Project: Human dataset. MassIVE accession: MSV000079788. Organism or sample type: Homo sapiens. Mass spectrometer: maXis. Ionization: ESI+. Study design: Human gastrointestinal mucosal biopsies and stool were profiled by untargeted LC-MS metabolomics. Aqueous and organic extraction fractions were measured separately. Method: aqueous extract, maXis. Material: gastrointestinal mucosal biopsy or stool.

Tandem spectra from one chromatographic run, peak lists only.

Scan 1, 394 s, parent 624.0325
major [>15%]: 622.0292
minor [<15%]: 289.9436; 331.9520; 351.9594; 393.9695; 413.9769; 415.9713; 455.9862; 475.9927; 477.9875; 540.0070; 541.0078; 558.0176; 624.0327

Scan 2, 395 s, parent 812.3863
major [>15%]: 120.0790; 129.0617; 129.1022; 130.0640; 132.0843; 136.0736; 157.0975; 159.0920; 159.1202; 183.1077; 183.1444; 215.1334; 223.1052; 228.1316; 242.1883; 316.1084; 404.1598; 484.2314; 656.3150; 672.3276; 679.3713; 743.3956

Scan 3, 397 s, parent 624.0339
major [>15%]: 622.0293
minor [<15%]: 289.9416; 331.9527; 393.9699; 413.9776; 415.9720; 455.9888; 475.9933; 477.9886; 540.0056; 541.0074; 558.0154; 624.0305

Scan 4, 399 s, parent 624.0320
major [>15%]: 622.0287
minor [<15%]: 289.9433; 331.9543; 393.9711; 413.9765; 415.9726; 455.9875; 475.9905; 477.9890; 478.9868; 540.0048; 541.0098; 558.0137; 624.0341

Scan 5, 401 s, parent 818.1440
major [>15%]: 110.0715; 120.0788; 129.1008; 160.0699; 197.1038; 201.0929; 201.1235; 213.0890; 217.1301; 229.1171; 312.1510; 359.1656; 444.2035; 465.7353; 474.2130; 501.2699; 598.0551; 622.0308; 645.3025; 657.3312; 741.8938; 775.7261

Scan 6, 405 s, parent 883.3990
major [>15%]: 120.0795; 129.1017; 130.0642; 159.0760; 159.0972; 169.1311; 172.0714; 173.1269; 181.0936; 185.0902; 187.1133; 188.1038; 205.1059; 213.0838; 216.0978; 217.0737; 225.1186; 230.1262; 243.1427; 298.1436; 482.2336; 824.5238

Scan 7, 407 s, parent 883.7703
major [>15%]: 120.0801; 129.0640; 129.1035; 136.0753; 159.0869; 173.1261; 185.0851; 186.1220; 198.0840; 216.0977; 233.0509; 240.1295; 258.1062; 364.1488; 630.4345; 687.9573; 698.4015; 716.4398; 716.9590; 717.4553; 823.5072; 823.9980

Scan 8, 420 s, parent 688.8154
major [>15%]: 110.0706; 120.0797; 129.1009; 136.0779; 141.1040; 151.0845; 159.0914; 173.1232; 181.1011; 185.1633; 197.1222; 201.1212; 209.1007; 223.1511; 237.1314; 284.1256; 298.1382; 350.2129; 384.7235; 445.2149; 553.3051; 570.8151

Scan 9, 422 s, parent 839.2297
major [>15%]: 110.0695; 120.0807; 129.1008; 136.0746; 138.0651; 159.0905; 166.0584; 169.0966; 185.0962; 185.1623; 186.1248; 201.1189; 212.1030; 237.1346; 243.1510; 280.1397; 298.1395; 384.2259; 467.1906; 654.3417; 698.3706; 812.4905

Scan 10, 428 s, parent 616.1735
major [>15%]: 557.1642; 616.1746
minor [<15%]: 115.0944; 121.0826; 135.8799; 236.0329; 298.8235; 310.9932; 342.9369; 432.8072; 470.9683; 489.0060; 497.1419; 498.1481; 500.3242; 512.9162; 540.0135; 543.1611; 558.1660; 558.2203; 559.1333; 614.1745

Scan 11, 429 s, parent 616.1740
major [>15%]: 557.1611; 616.1740
minor [<15%]: 110.0690; 254.1480; 314.1459; 379.7043; 389.0217; 432.9895; 440.9105; 456.8954; 498.1489; 499.1529; 535.7836; 543.1391; 555.1627; 556.1641; 558.1639; 559.1616; 559.8642; 560.1519; 598.1587; 614.1756

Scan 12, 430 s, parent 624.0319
major [>15%]: 622.0284
minor [<15%]: 331.9514; 393.9699; 413.9763; 415.9712; 455.9840; 457.9833; 475.9948; 477.9893; 540.0051; 541.0051; 558.0149; 624.0315

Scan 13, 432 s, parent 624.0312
major [>15%]: 622.0286
minor [<15%]: 125.9903; 289.9434; 331.9519; 351.9584; 393.9702; 413.9760; 415.9737; 455.9865; 457.9807; 475.9943; 477.9892; 478.9837; 540.0046; 541.0069; 558.0154; 624.0316

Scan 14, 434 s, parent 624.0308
major [>15%]: 622.0289
minor [<15%]: 331.9517; 351.9572; 393.9702; 413.9778; 415.9721; 455.9870; 475.9914; 477.9889; 478.9886; 540.0039; 541.0078; 558.0177; 559.0172; 624.0333

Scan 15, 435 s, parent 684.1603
major [>15%]: 110.0702; 120.0792; 155.1209; 213.1575; 221.1148; 237.1220; 254.1485; 256.1381; 278.2122; 298.1429; 318.6774; 401.2355; 522.2617; 556.9634; 567.3445; 576.9608; 612.1895; 622.0211; 632.3398; 638.1442; 656.1718; 657.1652

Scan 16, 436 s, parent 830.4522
major [>15%]: 110.0676; 120.0807; 129.1015; 136.0752; 159.0916; 185.1250; 185.1604; 200.1331; 216.0944; 227.0995; 231.1457; 238.1196; 258.1209; 266.1600; 284.1136; 335.1936; 400.1742; 448.2582; 488.2187; 600.3293; 625.3677; 699.7056

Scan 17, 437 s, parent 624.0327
major [>15%]: 622.0285
minor [<15%]: 331.9549; 351.9618; 373.9651; 393.9686; 413.9782; 415.9711; 455.9859; 457.9817; 475.9928; 477.9868; 540.0049; 541.0076; 558.0150; 624.0364

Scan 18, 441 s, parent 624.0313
major [>15%]: 622.0288
minor [<15%]: 331.9547; 351.9610; 353.9581; 393.9712; 413.9766; 415.9722; 455.9870; 475.9931; 477.9889; 478.9902; 540.0059; 541.0059; 558.0155; 624.0302

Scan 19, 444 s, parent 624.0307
major [>15%]: 622.0288
minor [<15%]: 289.9428; 331.9540; 351.9599; 393.9694; 413.9749; 415.9701; 455.9849; 475.9897; 477.9882; 540.0054; 541.0082; 558.0157; 624.0306

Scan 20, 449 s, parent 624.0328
major [>15%]: 622.0292
minor [<15%]: 289.9468; 290.9257; 331.9552; 351.9615; 353.9542; 393.9716; 413.9749; 415.9731; 455.9867; 457.9830; 475.9929; 477.9903; 540.0042; 541.0080; 558.0155; 624.0308

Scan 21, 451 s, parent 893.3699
major [>15%]: 110.0698; 120.0791; 136.0755; 157.0950; 173.1258; 211.1246; 230.1525; 238.1307; 257.1216; 258.1551; 286.1432; 401.2128; 422.2032; 527.2698; 591.2994; 622.0215; 644.3323; 788.3824; 809.7717; 815.6611; 816.1727; 864.6496

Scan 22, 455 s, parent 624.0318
major [>15%]: 622.0288
minor [<15%]: 269.9369; 331.9531; 351.9608; 393.9703; 413.9758; 415.9711; 455.9875; 475.9910; 477.9882; 478.9891; 540.0056; 541.0046; 558.0151; 624.0294

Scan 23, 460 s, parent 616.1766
major [>15%]: 498.1536; 557.1631; 558.1689; 616.1740
minor [<15%]: 273.9500; 278.8802; 289.0146; 306.9565; 327.9135; 362.8666; 410.8792; 415.9821; 430.2362; 468.3597; 486.2466; 489.4556; 490.7465; 505.9989; 514.8884; 563.6866; 602.0143; 614.1821

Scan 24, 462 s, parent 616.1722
major [>15%]: 557.1602; 558.1705; 616.1743
minor [<15%]: 149.0755; 277.9171; 388.9121; 394.7743; 410.2944; 413.9752; 429.3078; 430.8266; 433.2549; 493.3732; 498.1356; 504.8936; 513.7554; 536.4983; 540.9097; 544.1639; 555.1564; 558.0216; 559.1700

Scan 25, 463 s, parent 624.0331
major [>15%]: 622.0287
minor [<15%]: 289.9437; 331.9518; 351.9577; 353.9565; 393.9698; 413.9774; 415.9720; 455.9877; 457.9824; 475.9935; 477.9883; 540.0040; 541.0054; 558.0156; 624.0324

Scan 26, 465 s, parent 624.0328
major [>15%]: 540.0047; 622.0291
minor [<15%]: 269.9356; 289.9452; 290.9270; 331.9525; 351.9584; 393.9701; 413.9745; 415.9734; 455.9878; 475.9915; 477.9883; 541.0085; 558.0164; 624.0328

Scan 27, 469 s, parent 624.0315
major [>15%]: 622.0287
minor [<15%]: 289.9435; 290.9302; 329.9579; 331.9536; 351.9601; 393.9695; 395.9667; 413.9766; 415.9746; 455.9870; 475.9939; 477.9898; 540.0050; 541.0060; 558.0161; 624.0341

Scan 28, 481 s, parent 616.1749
major [>15%]: 540.0131; 557.1638; 558.1711; 614.1766; 616.1726
minor [<15%]: 162.9686; 260.9317; 304.8571; 331.1829; 333.8648; 344.2724; 394.3785; 402.8819; 419.9446; 437.4236; 438.3107; 451.3311; 468.3463; 487.9456; 538.7082; 563.6765; 614.0714

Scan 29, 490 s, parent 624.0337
major [>15%]: 622.0292
minor [<15%]: 331.9537; 351.9593; 353.9571; 393.9708; 413.9765; 415.9701; 455.9868; 457.9800; 475.9927; 477.9888; 540.0060; 541.0095; 558.0157; 624.0311

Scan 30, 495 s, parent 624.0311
major [>15%]: 622.0292
minor [<15%]: 269.9348; 289.9420; 331.9544; 351.9580; 353.9521; 373.9622; 393.9695; 413.9740; 415.9712; 455.9876; 457.9845; 475.9907; 477.9876; 540.0052; 541.0064; 558.0146; 624.0300

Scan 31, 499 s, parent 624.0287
major [>15%]: 622.0293
minor [<15%]: 289.9387; 331.9536; 351.9573; 393.9711; 413.9767; 415.9704; 455.9852; 475.9941; 477.9881; 540.0051; 541.0082; 558.0178; 624.0341

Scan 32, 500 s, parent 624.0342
major [>15%]: 622.0296
minor [<15%]: 289.9447; 290.9293; 331.9538; 351.9583; 393.9720; 413.9758; 415.9717; 455.9877; 475.9936; 477.9891; 540.0062; 541.0088; 558.0147; 624.0308

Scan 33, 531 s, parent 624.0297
major [>15%]: 622.0292
minor [<15%]: 287.9482; 289.9413; 331.9528; 351.9593; 393.9702; 413.9757; 415.9728; 455.9867; 457.9835; 475.9924; 477.9892; 540.0057; 541.0053; 558.0144; 624.0308

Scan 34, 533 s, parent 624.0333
major [>15%]: 622.0288
minor [<15%]: 289.9417; 331.9540; 333.9507; 351.9595; 353.9530; 393.9692; 413.9767; 415.9749; 455.9897; 457.9833; 475.9908; 477.9893; 540.0062; 541.0111; 558.0133; 559.0188; 624.0305

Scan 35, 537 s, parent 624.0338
major [>15%]: 622.0288
minor [<15%]: 269.9355; 287.9488; 289.9422; 331.9547; 351.9615; 353.9569; 393.9720; 413.9752; 415.9709; 455.9856; 457.9797; 475.9924; 477.9888; 540.0058; 541.0067; 558.0168; 624.0312

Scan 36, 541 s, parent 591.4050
major [>15%]: 350.8697; 591.4047
minor [<15%]: 104.1110; 136.0750; 178.8835; 199.1433; 258.0305; 313.1733; 332.2706; 340.9315; 353.2260; 364.7152; 367.4378; 371.8612; 374.9725; 387.8609; 392.8902; 434.9711; 441.8474; 469.2728; 492.5424; 511.2143

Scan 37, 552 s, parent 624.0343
major [>15%]: 622.0287
minor [<15%]: 125.9901; 289.9430; 331.9528; 351.9591; 393.9668; 413.9772; 415.9722; 455.9878; 457.9808; 475.9924; 477.9896; 478.9849; 540.0056; 541.0097; 558.0161; 624.0324

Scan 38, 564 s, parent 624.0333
major [>15%]: 622.0292
minor [<15%]: 287.9455; 331.9561; 351.9564; 393.9720; 413.9763; 415.9719; 455.9884; 457.9838; 475.9935; 477.9910; 540.0061; 541.0079; 558.0162; 559.0206; 624.0299

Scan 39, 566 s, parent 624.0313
major [>15%]: 622.0291
minor [<15%]: 274.9256; 287.9488; 331.9548; 351.9581; 393.9701; 413.9768; 415.9734; 455.9848; 457.9829; 475.9949; 477.9901; 540.0059; 541.0068; 558.0150; 624.0347

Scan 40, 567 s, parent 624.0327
major [>15%]: 622.0290
minor [<15%]: 269.9375; 289.9428; 331.9544; 351.9601; 393.9720; 413.9737; 415.9745; 455.9846; 475.9915; 477.9871; 478.9876; 540.0059; 541.0129; 558.0174; 624.0305

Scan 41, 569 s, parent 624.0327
major [>15%]: 622.0292
minor [<15%]: 274.9321; 331.9522; 351.9603; 393.9691; 413.9757; 415.9745; 455.9879; 475.9908; 477.9905; 540.0065; 541.0078; 558.0142; 624.0338

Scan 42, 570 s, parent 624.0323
major [>15%]: 540.0059; 622.0290
minor [<15%]: 269.9375; 287.9496; 290.9294; 331.9512; 351.9600; 373.9597; 393.9681; 413.9768; 415.9714; 455.9872; 475.9938; 477.9888; 541.0050; 558.0157; 624.0293

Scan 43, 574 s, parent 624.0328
major [>15%]: 622.0294
minor [<15%]: 331.9543; 351.9590; 373.9629; 393.9716; 413.9777; 415.9719; 455.9852; 475.9941; 477.9877; 478.9889; 540.0056; 541.0100; 558.0157; 624.0327

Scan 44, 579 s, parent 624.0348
major [>15%]: 622.0292
minor [<15%]: 125.9911; 269.9398; 290.9260; 331.9514; 351.9593; 393.9717; 413.9773; 415.9736; 416.9595; 455.9869; 475.9923; 477.9886; 540.0067; 541.0051; 558.0151; 624.0355

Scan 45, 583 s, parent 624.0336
major [>15%]: 622.0296
minor [<15%]: 331.9530; 351.9586; 373.9613; 393.9687; 413.9761; 415.9714; 455.9862; 457.9805; 475.9953; 477.9894; 540.0054; 541.0048; 558.0151; 624.0325

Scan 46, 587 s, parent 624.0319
major [>15%]: 622.0292
minor [<15%]: 289.9410; 290.9297; 291.9417; 331.9541; 351.9601; 352.9446; 393.9716; 413.9750; 415.9716; 455.9861; 457.9846; 475.9909; 477.9886; 478.9887; 540.0063; 541.0054; 558.0178; 624.0309

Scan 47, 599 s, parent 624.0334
major [>15%]: 622.0287
minor [<15%]: 125.9905; 331.9525; 351.9626; 393.9700; 413.9768; 415.9713; 455.9861; 457.9777; 475.9933; 477.9888; 478.9830; 540.0062; 541.0091; 558.0159; 624.0348

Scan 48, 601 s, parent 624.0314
major [>15%]: 622.0291
minor [<15%]: 309.9491; 331.9532; 351.9584; 393.9707; 395.9624; 413.9751; 415.9712; 455.9859; 475.9914; 477.9895; 540.0060; 541.0096; 558.0138; 624.0312

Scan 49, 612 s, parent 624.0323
major [>15%]: 622.0293
minor [<15%]: 289.9447; 291.9371; 331.9541; 351.9602; 393.9701; 413.9759; 415.9681; 455.9866; 457.9888; 475.9933; 477.9881; 540.0053; 541.0072; 558.0143; 559.0189; 624.0325

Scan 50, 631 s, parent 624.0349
major [>15%]: 622.0286
minor [<15%]: 287.9455; 289.9433; 331.9511; 351.9581; 353.9540; 393.9687; 413.9759; 415.9722; 455.9866; 475.9913; 477.9896; 540.0063; 541.0056; 558.0150; 624.0365

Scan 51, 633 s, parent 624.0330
major [>15%]: 622.0289
minor [<15%]: 331.9507; 351.9604; 371.9669; 393.9721; 413.9771; 415.9731; 455.9879; 475.9915; 477.9904; 478.9828; 540.0042; 541.0035; 558.0159; 624.0314

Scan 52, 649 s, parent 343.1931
major [>15%]: 193.0511; 343.1920
minor [<15%]: 105.0004; 110.9709; 114.9750; 133.0989; 141.9789; 153.0012; 178.8968; 183.0341; 184.0686; 188.0565; 196.0408; 203.0636; 206.9733; 211.0417; 256.0714; 281.1121; 283.1573; 287.1701; 322.2225; 325.1730

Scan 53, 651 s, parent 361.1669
major [>15%]: 140.9918; 151.0034; 153.9924; 154.9964; 159.0050; 165.0188; 169.0142; 170.9941; 177.0230; 185.0085; 189.0051; 197.0095; 205.0249; 213.0202; 221.0088; 223.0285; 244.0708; 319.1929; 337.2054; 338.2070; 343.1967; 355.2167

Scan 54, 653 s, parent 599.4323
major [>15%]: 319.1951; 337.2052; 338.2066
minor [<15%]: 222.0942; 264.8265; 267.0172; 294.9930; 305.2187; 319.1394; 319.2451; 320.1940; 321.2350; 335.0041; 335.9336; 340.2114; 355.2108; 356.2161; 411.1733; 414.7445; 442.1776; 467.2014; 515.9723

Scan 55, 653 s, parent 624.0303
major [>15%]: 622.0285
minor [<15%]: 289.9418; 331.9556; 343.1939; 344.1975; 351.9586; 393.9683; 413.9746; 415.9706; 455.9867; 457.9830; 475.9924; 477.9881; 540.0046; 541.0093; 558.0153; 624.0290

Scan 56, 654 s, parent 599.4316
major [>15%]: 319.1936; 320.1906; 337.2047; 338.2036; 341.3120; 343.2054
minor [<15%]: 123.1169; 162.1643; 184.9878; 196.0296; 217.0104; 257.1744; 265.8933; 321.2190; 407.4049; 412.1629; 447.5425; 468.7943; 469.1477; 480.0825; 505.7704; 556.7946

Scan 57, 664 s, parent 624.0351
major [>15%]: 540.0058; 622.0292
minor [<15%]: 125.9913; 289.9449; 329.9573; 331.9555; 351.9593; 353.9549; 373.9700; 393.9721; 411.9743; 413.9735; 415.9726; 455.9888; 457.9807; 475.9948; 477.9886; 541.0093; 558.0125; 624.0325

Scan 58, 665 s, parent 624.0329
major [>15%]: 540.0055; 622.0288
minor [<15%]: 247.9319; 289.9427; 290.9264; 331.9518; 333.9459; 351.9595; 353.9606; 373.9761; 393.9713; 411.9798; 413.9755; 415.9712; 455.9865; 457.9810; 475.9924; 477.9886; 541.0099; 558.0126; 559.0123; 624.0320

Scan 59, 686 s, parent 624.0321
major [>15%]: 622.0284
minor [<15%]: 125.9930; 269.9347; 292.9154; 331.9545; 352.9431; 393.9702; 395.9687; 413.9799; 415.9737; 455.9852; 475.9924; 477.9884; 478.9742; 540.0042; 541.0082; 558.0146; 624.0322

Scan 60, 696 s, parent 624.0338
major [>15%]: 540.0054; 622.0291
minor [<15%]: 245.9373; 267.9412; 289.9415; 290.9275; 329.9543; 331.9514; 351.9618; 353.9550; 373.9668; 393.9702; 395.9685; 413.9758; 415.9695; 455.9861; 457.9869; 475.9916; 477.9890; 541.0110; 558.0168; 624.0339
